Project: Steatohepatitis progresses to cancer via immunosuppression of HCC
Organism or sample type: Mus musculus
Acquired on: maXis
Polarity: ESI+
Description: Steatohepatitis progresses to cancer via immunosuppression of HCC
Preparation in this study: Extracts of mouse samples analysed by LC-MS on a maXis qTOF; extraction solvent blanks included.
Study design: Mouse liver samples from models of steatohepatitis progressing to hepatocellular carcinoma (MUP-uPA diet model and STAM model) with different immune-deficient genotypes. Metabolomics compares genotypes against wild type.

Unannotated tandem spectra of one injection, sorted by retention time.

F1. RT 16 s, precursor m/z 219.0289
strong (>30%): 129.0036 147.0139 177.0248 219.0318
medium (5-30%): 131.0025 143.0200 148.0164 155.0162 159.0147 161.0297 173.0308
weak (<5%): 113.0075 119.0201 130.0069 149.0113 160.0135 163.0251 165.0204 178.0268 189.0346 195.0127 202.1051

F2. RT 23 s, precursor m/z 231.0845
strong (>30%): 231.0874
medium (5-30%): 84.9619 88.0723 100.0764 111.0804 112.0659 114.0662 126.0930 127.0202 138.9950 146.0359 149.9863 157.1362 160.0827 162.9649 168.0119 171.0800 189.1169 212.0797 214.0694 214.1042 215.1106

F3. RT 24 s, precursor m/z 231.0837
strong (>30%): 231.0850
medium (5-30%): 81.0314 95.0463 100.0814 114.0651 117.0667 118.0875 126.0897 128.0693 137.0605 140.0786 169.1172 183.9914 184.0930 185.1059 187.1088 188.0915 189.9663 195.0363 212.0933 214.0771 215.1028

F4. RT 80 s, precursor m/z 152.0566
strong (>30%): 152.0584
medium (5-30%): 99.0016 110.0319 128.0163 135.0349
weak (<5%): 110.0079

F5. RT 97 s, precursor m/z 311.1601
strong (>30%): 311.1603
medium (5-30%): 86.0957 96.0809 117.0690 122.0607 125.0489 126.0898 130.0887 140.0714 148.0791 150.0573 247.0876 263.0915 291.1003 293.1034 294.1349 295.0940 309.1484
weak (<5%): 184.0544 227.0382 237.1320 246.1153

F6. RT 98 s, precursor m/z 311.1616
strong (>30%): 311.1608
medium (5-30%): 120.0858 140.0766 147.0807 154.0860 204.0755 207.1163 248.1242 265.0680 267.1328 292.0913 309.1439
weak (<5%): 95.0876 130.0910 136.0789 179.0549 180.0632 196.0631 203.1270 253.0872 267.1582 309.1804

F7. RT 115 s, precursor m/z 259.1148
strong (>30%): 259.1127
medium (5-30%): 118.0722 127.0870 131.0473 132.1007 133.0641 155.1170 157.0643 160.0939 164.0505 172.0983 176.0792 181.0704 187.0958 189.0216 198.0981 215.1329 216.0666 224.1653 236.1313 255.7217 257.2487

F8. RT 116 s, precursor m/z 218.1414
strong (>30%): 86.0992 98.0976 109.1057 114.0670 120.0840 139.0036 139.0786 148.0682 150.0689 154.1212 164.0814 165.0896 172.1337 173.0573 175.1149 179.1040 189.1280 200.1361 201.1609 203.0638 211.0270 218.1419

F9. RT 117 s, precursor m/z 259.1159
strong (>30%): 164.0721 259.1144
medium (5-30%): 86.0953 105.9671 123.0756 161.0060 166.1288 168.0796 170.0642 187.0983 188.0676 194.0489 214.0586 223.0846 225.1388 226.1495 230.0917 232.0721 243.1080 246.0540 248.1505 251.1547

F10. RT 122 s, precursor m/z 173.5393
strong (>30%): 161.0136 162.0361 170.0171
medium (5-30%): 109.9614 113.9623 116.0485 117.0761 126.9703 131.9774 138.0108 144.0807 147.0132 148.0381 149.0400 150.0121 150.0920 151.1092 152.0752 154.9680 162.0497 164.1129 171.0378

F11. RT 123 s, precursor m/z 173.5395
strong (>30%): 148.0403 161.0134 162.0593 170.0182
medium (5-30%): 92.0494 99.0764 113.9630 128.0574 131.0552 131.9656 133.0120 137.0933 140.0363 142.0612 146.0922 147.0123 150.0108 160.0322 161.0486 161.1601 162.0362 171.0375

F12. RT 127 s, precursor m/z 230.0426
strong (>30%): 158.0960 230.0433
medium (5-30%): 129.1016 130.0658 143.0740 168.0808 214.0846
weak (<5%): 116.0692 123.1145 134.0729 154.0646 157.0881 159.1012 163.1084 174.0525 185.1056 186.1116 188.0688 189.0689 213.0557 214.1085 222.1466

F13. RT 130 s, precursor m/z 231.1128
strong (>30%): 158.0985 231.1158
medium (5-30%): 117.0571 128.0946 139.1097 146.0559 146.0967 151.0755 154.1302 157.0942 157.1443 168.0796 171.1492 175.0608 196.0724 199.8961 201.1228 212.0325 213.1110 214.0885 214.1483 215.0905

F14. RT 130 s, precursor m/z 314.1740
strong (>30%): 85.0365 86.0960 114.0703 116.0690 120.0855 129.0992 139.0679 195.1178 199.0915 201.0613 212.1402 236.1282 239.1423 245.1299 248.1030 252.1135 262.1035 266.0502 267.1416 269.1097 277.1026 312.1528

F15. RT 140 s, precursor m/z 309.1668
strong (>30%): 309.1662
medium (5-30%): 91.0552 96.0426 121.0974 128.0630 158.0569 161.0600 188.0688 205.1602 213.1024 224.0944 225.1244 234.0596 234.0887 235.1128 235.1649 253.0083 265.1167 271.1016 284.1740 307.1449 307.2028

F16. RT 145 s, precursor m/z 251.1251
strong (>30%): 251.1244
medium (5-30%): 110.0689 127.0220 139.0790 149.0614 149.9964 172.0804 174.0533 183.1515 184.1317 189.1287 198.0931 207.0115 214.0480 222.0427 226.0992 227.1174 228.1086 232.1041 233.1170 245.0065 245.7985

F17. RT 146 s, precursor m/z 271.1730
strong (>30%): 191.0698
medium (5-30%): 107.0484 150.0689 165.0927 189.1316 192.0687 229.2031 250.1685 271.1732
weak (<5%): 112.1062 129.1400 134.0649 155.1156 179.0729 192.1147 194.1228 203.1466 252.1586 255.1419 258.0756 263.1616 265.1364

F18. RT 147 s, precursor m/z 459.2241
strong (>30%): 459.2251
medium (5-30%): 86.0941 120.0814 150.0650 166.0825 194.0504 207.0838 225.0927 242.1484 246.1344 267.1034 270.1468 294.2314 309.0841 348.1584 348.1964 434.6927 439.1928 440.1994 441.2046 457.1507 457.2097

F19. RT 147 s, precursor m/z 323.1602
strong (>30%): 124.0766 129.0997 164.1067 166.0851 306.1396
medium (5-30%): 86.0973 115.0595 129.0688 130.0923 163.0894 179.0930 181.0930 188.0923 190.0504 239.0983 251.1303 275.1693 285.0946 296.1747 307.1328 321.1288 321.2092

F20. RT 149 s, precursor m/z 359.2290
strong (>30%): 86.0949 200.1401 228.1350 359.2242
medium (5-30%): 107.0458 130.0817 132.1008 141.1010 155.1180 183.1126 201.1414 229.1380 229.1562 257.0345 265.2496 316.1713 339.3027 344.1852 353.1517 357.1287 357.1884 357.2378

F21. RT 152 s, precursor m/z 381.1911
strong (>30%): 223.1513 317.1776 363.1898 381.1919
medium (5-30%): 120.0822 151.0409 187.1132 188.0757 211.1598 213.1732 216.1090 225.8631 237.1606 243.1746 251.1290 253.1664 271.1749 278.1498 336.1669 345.1692 346.1752 361.1542

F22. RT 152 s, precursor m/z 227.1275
strong (>30%): 121.1008 209.1163 227.1278
medium (5-30%): 120.0802 122.1027 135.1260 162.0088 163.1137 176.0179 179.0946 180.0432 180.0598 181.1186 192.0929 204.9683 205.0791 205.1139 208.1013 208.1443 210.1870 211.1353 225.0961

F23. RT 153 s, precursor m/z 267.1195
strong (>30%): 267.1212
medium (5-30%): 86.0964 147.0432 147.1170 163.1134 165.1310 189.0870 190.0846 210.0927 213.0931 220.0379
weak (<5%): 87.0566 129.1013 138.0703 143.0425 159.0351 162.0570 217.0472 226.0497 231.0959 256.1237 265.2481

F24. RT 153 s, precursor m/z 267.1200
strong (>30%): 267.1192
medium (5-30%): 80.0470 84.0788 86.1038 122.0698 129.1008 132.0653 137.0611 146.0601 148.1076 149.0556 171.0670 175.0435 177.0272 192.0972 206.1150 221.1528 223.0266 241.0262 251.0912 258.0973 265.1085

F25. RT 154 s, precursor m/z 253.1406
strong (>30%): 253.1413
medium (5-30%): 88.0724 127.0543 150.0277 150.0855 158.1211 159.0752 164.0980 173.0727 176.0213 177.0310 181.1041 183.1051 195.9979 204.1317 207.0731 211.1250 216.1377 234.1464 236.8657 237.0359 243.0712

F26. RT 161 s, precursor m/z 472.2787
strong (>30%): 472.2830
medium (5-30%): 86.0940 137.0598 156.0875 186.1171 206.1125 216.1256 221.0711 227.1130 235.1417 236.1272 250.1444 255.0999 271.1406 276.2084 306.2191 310.1963 342.1315 349.6763 469.2379 470.2068 470.3016

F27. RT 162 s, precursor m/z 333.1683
strong (>30%): 86.0927 129.1011 141.0780 142.0843 161.0567 166.0843 173.1360 175.0791 187.1049 194.0797 201.1230 203.1406 207.0868 216.0877 259.1200 265.0959 285.1701 291.1470 303.1244 317.0919 318.0990 333.1645

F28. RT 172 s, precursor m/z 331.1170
strong (>30%): 145.0964 149.0584 313.1069 315.1195
medium (5-30%): 81.0329 86.0946 107.0525 130.0759 132.1039 153.0539 161.0603 173.1444 175.0745 205.1035 216.1134 219.1201 265.1548 267.0948 311.2874 314.1124 315.0976 329.1515

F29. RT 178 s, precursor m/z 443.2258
strong (>30%): 443.2288
medium (5-30%): 110.0710 117.0676 134.0979 147.0775 173.0610 185.1365 208.0881 213.1623 233.1772 267.0969 285.1081 381.1953 390.1809 419.6748 420.9108 425.2314 427.4331 440.7292 441.1335 441.2190 441.2912

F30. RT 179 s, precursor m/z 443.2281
strong (>30%): 441.2056 443.2262
medium (5-30%): 114.1046 127.0936 131.1291 137.0935 149.0594 179.0721 203.1299 207.0851 225.0907 229.1522 263.1836 276.1866 316.1199 326.1235 360.2288 370.1605 392.2990 394.1652 426.7625 441.2403

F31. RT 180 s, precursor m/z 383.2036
strong (>30%): 95.9315 121.0999 138.0523 141.0527 169.0911 196.1541 222.0647 228.0128 241.1224 265.0977 269.1182 292.1972 329.1720 340.1160 347.1888 356.1135 360.1081 365.1994 365.2453 366.1978 381.1860 381.2310

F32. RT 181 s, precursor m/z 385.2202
strong (>30%): 383.2004 385.2196
medium (5-30%): 113.9771 134.0693 173.0973 175.1148 201.0994 206.1009 207.1001 210.0922 238.1750 241.0891 273.1754 277.1116 284.0844 292.1206 303.1101 320.1915 325.1367 347.1804 376.1841 383.2574

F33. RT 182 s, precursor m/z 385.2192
strong (>30%): 385.2169
medium (5-30%): 105.0683 137.0582 150.0907 164.0511 175.0791 177.1234 237.0930 249.0608 253.0460 253.1001 293.0764 299.1298 316.1202 323.0929 340.1410 341.1150 356.6952 371.8320 376.1832 383.1751 383.2029

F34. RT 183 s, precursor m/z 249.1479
strong (>30%): 249.1476
medium (5-30%): 84.0853 95.0842 109.1031 125.1022 144.0662 144.0898 153.0039 157.0647 166.0273 169.0984 175.0878 177.0894 178.0926 179.1123 205.0785 215.0307 215.1690 226.0482 231.1330 233.1596 240.1436

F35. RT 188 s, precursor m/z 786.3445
strong (>30%): 136.0756 273.1243 306.1454 582.2583 786.3497
medium (5-30%): 159.0953 205.0967 272.1111 290.1519 301.1175 318.1037 363.3921 371.1198 390.1969 406.1763 452.2162 769.3154 782.8705 783.3430 784.2609 784.3240 784.3538

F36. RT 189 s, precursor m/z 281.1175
strong (>30%): 281.1147
medium (5-30%): 83.0480 86.0959 107.0510 115.0511 123.0453 133.0645 161.0611 164.0540 176.0306 184.0206 187.0711 188.0741 193.1567 195.0763 217.0859 219.0767 235.1120 252.1350 263.1049 263.2348 279.2129

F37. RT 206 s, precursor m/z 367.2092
strong (>30%): 367.2055
medium (5-30%): 111.0719 157.1030 180.1176 228.0562 236.1091 276.1661 281.2099 282.1501 285.1941 299.0807 303.1988 321.2070 322.0480 323.1498 331.1885 333.2013 337.0798 347.1276 349.1760 365.1556 365.1855

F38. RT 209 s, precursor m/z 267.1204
strong (>30%): 267.1219
medium (5-30%): 98.9751 119.0876 137.0415 141.0668 156.0787 172.0468 182.0800 190.0614 198.1523 202.0934 210.1123 243.1105 245.0619 248.0865 251.0882 252.1572 258.1302 264.9492 265.0967
weak (<5%): 227.1067 240.0311

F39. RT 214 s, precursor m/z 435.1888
strong (>30%): 433.2377 435.1941
medium (5-30%): 120.0637 178.1004 237.0667 244.1679 261.1371 285.1600 313.2314 324.1435 328.1204 348.0505 400.1637 405.7291 415.1754 417.2138 419.1097 426.2290 432.2102 433.1762 433.2108 433.3330

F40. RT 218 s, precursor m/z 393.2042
strong (>30%): 116.0687 132.0847 213.1234 273.1447 287.1423 313.1062 321.6732 335.6685 355.1229 387.2058
medium (5-30%): 93.0699 147.0439 159.0934 265.1121 291.1793 297.1211 336.1770 337.2032 361.1659 373.1907 374.1315 377.2503

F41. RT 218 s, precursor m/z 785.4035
strong (>30%): 132.0842 213.1236 288.1375 387.2058 785.3965
medium (5-30%): 170.0612 260.1444 289.1443 309.0333 388.2103 433.1787 465.2018 501.6913 545.2859 546.3204 554.6688 573.2789 574.2861 579.1270 635.1474 764.7729 782.7488

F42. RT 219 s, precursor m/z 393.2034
strong (>30%): 132.0842 213.1228 273.1447 288.1353 313.1062 321.6762 355.1155 373.1306 387.2115 391.2080
medium (5-30%): 85.0280 92.9825 114.0628 130.0650 159.0900 161.1363 167.0750 213.1015 271.0941 287.1473 360.2163 378.2049

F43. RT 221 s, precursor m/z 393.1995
strong (>30%): 135.1196 213.1277 321.6786 373.1327 391.2074
medium (5-30%): 132.0841 159.0933 163.0379 163.0753 207.0988 251.1559 271.0999 289.1419 313.1081 314.0969 327.1857 331.2079 343.0800 355.1018 374.1891 377.2834 387.1995

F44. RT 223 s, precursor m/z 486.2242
strong (>30%): 349.1367 484.2945 486.2218
medium (5-30%): 110.0688 121.0643 163.1122 182.0825 194.0898 223.0987 233.1379 253.1652 295.1221 311.2287 315.1620 323.2544 354.1635 355.1265 406.1754 411.1512 416.7752 468.2798 483.9659

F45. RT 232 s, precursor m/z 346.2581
strong (>30%): 346.2604
medium (5-30%): 99.0810 109.1009 130.0885 142.1211 147.0872 155.1088 160.1319 167.1121 193.1272 238.9970 281.0826 285.1795 291.1953 291.2363 293.2112 294.2159 309.2019 323.7154 328.2447 331.1995 344.6831

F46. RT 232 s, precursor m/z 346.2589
strong (>30%): 346.2583
medium (5-30%): 121.0995 130.0541 142.1208 185.1194 189.1130 203.1104 230.1188 241.1386 255.1242 256.1204 293.2001 295.2152 311.2190 328.1823 328.2526 344.1842
weak (<5%): 232.1549 243.1345 257.1645 311.1542 323.1695

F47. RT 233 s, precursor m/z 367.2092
strong (>30%): 367.2086
medium (5-30%): 117.0722 130.0677 134.1001 152.0543 160.0721 197.1070 199.0697 210.0788 226.1646 240.1335 271.1328 303.1752 311.1658 319.1848 345.1560 347.2194 349.6827 361.1844 365.1083 365.1486 365.1897

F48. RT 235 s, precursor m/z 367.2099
strong (>30%): 367.2053
medium (5-30%): 150.1393 157.1014 186.1034 186.1370 241.1255 257.1868 273.1496 299.1427 301.1761 303.1417 303.1932 309.1805 319.1929 319.7202 331.1812 333.0951 347.1962 347.2341 349.1935 352.0881 365.1979

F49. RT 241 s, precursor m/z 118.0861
strong (>30%): 118.0847
medium (5-30%): 100.0755

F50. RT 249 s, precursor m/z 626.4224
strong (>30%): 626.4228
medium (5-30%): 86.0943 137.0582 145.0660 171.1143 185.1293 207.1177 209.1297 216.1368 225.2006 298.2192 307.2385 379.1960 454.0962 473.4826 529.2645 583.3792 605.2598 607.2768 610.3929 611.3613 624.3369

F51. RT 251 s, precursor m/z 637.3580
strong (>30%): 466.2320 467.2357 468.2443 591.3158 637.3604
medium (5-30%): 180.0975 285.1593 303.1693 333.1854 343.1630 344.1684 345.1732 371.1689 394.2137 407.2365 408.2272 438.1954 452.2139 469.2541 592.3251 593.3209 635.3201

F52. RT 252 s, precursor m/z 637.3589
strong (>30%): 466.2336 467.2397 591.3242 637.3560
medium (5-30%): 142.0679 226.0947 301.1599 332.2251 335.1687 343.1673 344.1711 406.2053 408.2490 438.2018 452.2396 461.2677 465.2250 468.2444 469.2499 592.3276 634.2291 635.2914

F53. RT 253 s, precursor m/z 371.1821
strong (>30%): 369.1717 371.1823
medium (5-30%): 81.0708 123.1222 133.1061 143.0819 145.1096 147.0472 157.0991 187.1461 188.1638 203.1480 229.0914 289.1685 310.2164 337.2540 353.1689 353.2447 354.1474 355.2635 369.2300 369.3452

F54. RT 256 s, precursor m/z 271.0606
strong (>30%): 271.0608
medium (5-30%): 123.0448 133.0660 243.0691 250.1287 269.1151
weak (<5%): 121.0639 127.1169 128.0475 157.0968 163.1048 176.0495 195.0571 198.0678 204.0371 213.1481 218.1190 241.1702 247.1238 247.1712 258.8051 259.1819

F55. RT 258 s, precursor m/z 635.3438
strong (>30%): 329.1488 387.1932 388.1964 406.2020 464.2160 465.2208 589.2971 635.3409
medium (5-30%): 269.1293 302.1327 320.9557 358.1635 359.1544 389.1951 421.2383 466.2373 468.2489 510.2679 511.2829 591.3165 617.7666 633.3254

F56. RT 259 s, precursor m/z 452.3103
strong (>30%): 452.3133
medium (5-30%): 83.0607 110.0691 144.1024 145.1031 156.0782 173.1351 184.0719 206.0524 251.1422 261.2271 291.0858 310.1862 329.1297 406.2037 407.3095 408.3181 429.6629 432.3284 434.2338 450.2593 450.2892

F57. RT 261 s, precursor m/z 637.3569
strong (>30%): 299.1418 387.1905 466.2287 512.2737 513.2831 589.2997 591.3159 592.3218 635.3374 637.3581
medium (5-30%): 300.1434 346.1898 358.1496 359.1618 388.1920 406.2104 464.2245 465.2271 467.2322 510.2594 511.2668 590.3053

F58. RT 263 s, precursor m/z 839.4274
strong (>30%): 839.4272
medium (5-30%): 120.0801 159.0944 164.1167 267.9808 272.1743 274.1195 304.1310 322.1404 403.1620 409.1588 430.1654 463.2057 549.2538 567.2483 577.2210 592.2647 595.2452 606.3231 682.2550 708.3242 836.0453

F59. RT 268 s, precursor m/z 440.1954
strong (>30%): 177.0540
medium (5-30%): 117.0379 134.0339 145.0292 146.0299 149.0624 201.0658 438.2945
weak (<5%): 129.0699 225.1654 248.1108 264.1640 269.1202 274.1835 278.0857 289.1571 290.0401 292.1833 293.1435 293.1870 341.1110 382.6555

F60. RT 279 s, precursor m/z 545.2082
strong (>30%): 393.2086 411.2238 429.2286 447.2405 527.1949 545.2057
medium (5-30%): 187.1484 201.1683 288.1262 343.1703 344.3103 355.2619 373.2769 409.1862 412.2257 417.0919 427.1806 431.2396 509.1950 528.2068 542.8813 543.1642

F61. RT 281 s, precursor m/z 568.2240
strong (>30%): 411.2219 429.2322 447.2396 527.1981 545.2095
medium (5-30%): 393.2115 394.2127 412.2230 430.2332 448.2426 509.1886 528.2013 546.2140 547.2089
weak (<5%): 373.2730 391.1903 465.2511 492.1917 510.1985 529.2029 543.1843 565.3716

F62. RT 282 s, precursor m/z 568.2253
strong (>30%): 393.2121 411.2200 429.2325 447.2401 527.2005 545.2096
medium (5-30%): 394.2195 412.2224 430.2361 448.2446 465.2521 509.1913 528.2006 529.2018 546.2094 547.2073
weak (<5%): 303.1282 391.1983 466.2578 491.1783 543.1958 548.2098

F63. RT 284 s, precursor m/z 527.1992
strong (>30%): 355.2607 393.2123 411.2197 429.2346 447.2389 527.1914
medium (5-30%): 155.0927 199.1524 356.2604 357.1775 373.2783 374.2766 394.2188 412.2266 415.2447 430.2290 448.2391 465.2562 478.2183 509.1975 523.1939 525.3034
